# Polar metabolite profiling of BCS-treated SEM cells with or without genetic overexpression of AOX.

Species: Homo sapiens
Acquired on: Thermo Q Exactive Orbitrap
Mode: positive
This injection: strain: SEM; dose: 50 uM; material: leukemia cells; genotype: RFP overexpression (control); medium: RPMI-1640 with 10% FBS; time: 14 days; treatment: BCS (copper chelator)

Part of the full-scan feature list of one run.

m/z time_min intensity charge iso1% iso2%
295.112 9.65 2.4e5 - - -
107.065 9.65 2.2e5 - - -
192.024 9.65 2.1e5 - - -
226.037 9.65 1.7e5 - - -
339.063 9.65 1.3e5 - - -
187.180 9.65 1.2e5 - - -
479.129 9.65 1.2e5 - - -
205.085 9.65 1.1e5 - - -
121.086 9.65 1.0e5 - - -
239.127 9.65 9.0e4 - - -
234.097 9.65 8.8e4 - - -
229.198 9.65 8.7e4 - - -
170.117 9.65 7.4e4 - - -
177.090 9.65 7.3e4 - - -
85.052 9.65 7.2e4 - - -
250.999 9.65 6.5e4 - - -
274.273 9.65 6.5e4 - - -
352.319 9.65 6.0e4 - - -
214.098 9.65 5.9e4 - - -
211.169 9.65 5.9e4 - - -
103.062 9.65 4.8e4 - - -
74.023 9.65 4.4e4 - - -
238.044 9.68 4.7e5 - - -
170.042 9.68 4.6e5 - - -
317.081 9.68 3.7e5 - - -
537.040 9.68 2.8e5 1 21 -
131.047 9.68 2.3e5 - - -
89.054 9.68 2.0e5 - - -
205.190 9.68 1.8e5 - - -
333.058 9.68 1.8e5 - - -
129.138 9.68 1.5e5 - - -
270.147 9.68 1.5e5 - - -
384.112 9.68 1.2e5 - - -
135.060 9.68 1.2e5 - - -
227.102 9.68 1.1e5 - - -
244.165 9.68 9.7e4 - - -
174.997 9.68 8.8e4 - - -
290.268 9.68 8.3e4 - - -
260.026 9.68 8.2e4 - - -
222.112 9.68 7.8e4 - - -
75.031 9.68 7.7e4 - - -
213.093 9.68 7.1e4 - - -
157.169 9.68 7.1e4 - - -
459.071 9.68 6.5e4 - - -
144.047 9.68 6.1e4 - - -
557.122 9.68 5.4e4 - - -
327.076 9.68 5.0e4 - - -
128.107 9.68 4.6e4 - - -
232.081 9.70 1.7e5 - - -
125.071 9.70 1.3e5 - - -
242.076 9.70 1.3e5 - - -
89.107 9.70 1.2e5 - - -
198.052 9.70 1.2e5 - - -
131.162 9.70 1.0e5 - - -
86.095 9.70 9.5e4 - - -
211.056 9.70 8.4e4 - - -
647.453 9.70 8.0e4 - - -
159.185 9.72 1.9e5 - - -
488.119 9.72 1.5e5 - - -
194.084 9.72 1.4e5 - - -
178.023 9.72 1.4e5 - - -
387.138 9.72 1.1e5 - - -
193.143 9.72 1.1e5 - - -
219.097 9.72 8.7e4 - - -
117.091 9.72 8.6e4 - - -
139.050 9.72 8.2e4 - - -
130.058 9.72 7.2e4 - - -
130.061 9.72 7.0e4 - - -
684.195 9.72 7.0e4 - - -
237.195 9.72 6.9e4 - - -
333.175 9.72 6.3e4 - - -
540.044 9.72 6.1e4 - - -
87.104 9.72 5.7e4 - - -
297.133 9.72 5.6e4 - - -
82.013 9.72 4.3e4 - - -
340.026 9.75 4.8e5 - - -
311.075 9.75 1.3e5 - - -
136.112 9.75 1.1e5 - - -
160.133 9.75 1.0e5 - - -
234.019 9.75 9.8e4 - - -
198.148 9.75 6.3e4 - - -
97.076 9.75 3.8e4 - - -
98.983 9.77 4.1e5 - - -
222.028 9.77 3.9e5 - - -
361.088 9.77 2.4e5 - - -
516.150 9.77 2.4e5 1 25 -
313.142 9.77 1.9e5 - - -
175.090 9.77 7.3e4 - - -
416.091 9.77 6.9e4 - - -
179.063 9.77 6.2e4 - - -
97.991 9.77 5.8e4 - - -
395.158 9.80 5.3e5 - - -
184.056 9.80 2.4e5 - - -
184.091 9.80 2.0e5 - - -
538.133 9.80 2.0e5 1 36 -
284.031 9.80 1.4e5 - - -
190.199 9.80 1.4e5 - - -
353.121 9.80 8.2e4 - - -
134.117 9.80 7.6e4 - - -
123.080 9.80 6.9e4 - - -
